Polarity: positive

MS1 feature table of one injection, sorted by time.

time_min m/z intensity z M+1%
17.07 273.157 4.3e1 - -
17.07 929.447 2.9e1 - -
17.07 547.455 2.8e1 - -
17.07 362.901 2.3e1 - -
17.08 630.539 7.6e1 - -
17.08 550.491 7.2e1 - -
17.08 552.512 7.1e1 - -
17.08 610.566 6.7e1 - -
17.08 652.608 6.7e1 - -
17.08 538.497 6.3e1 - -
17.08 524.482 6.0e1 - -
17.08 635.579 5.5e1 - -
17.08 661.590 4.6e1 - -
17.08 525.478 3.9e1 - -
17.08 927.423 2.5e1 - -
17.08 869.384 2.5e1 - -
17.08 229.138 2.5e1 - -
17.08 521.443 2.4e1 - -
17.08 368.370 2.2e1 - -
17.08 471.286 1.8e1 - -
17.08 787.309 1.6e1 - -
17.09 564.499 7.6e1 - -
17.09 613.455 6.4e1 - -
17.09 340.330 5.3e1 - -
17.09 567.525 5.1e1 - -
17.09 704.645 4.9e1 - -
17.09 583.542 4.2e1 - -
17.09 887.403 2.6e1 - -
17.09 907.380 2.3e1 1 43
17.09 492.416 2.0e1 - -
17.09 124.088 1.4e1 - -
17.10 552.503 7.5e1 - -
17.10 591.516 5.1e1 - -
17.10 643.526 4.4e1 - -
17.10 520.442 3.5e1 - -
17.10 601.491 3.5e1 - -
17.10 556.523 2.7e1 - -
17.10 708.674 2.4e1 - -
17.10 721.654 2.4e1 - -
17.10 748.677 2.1e1 - -
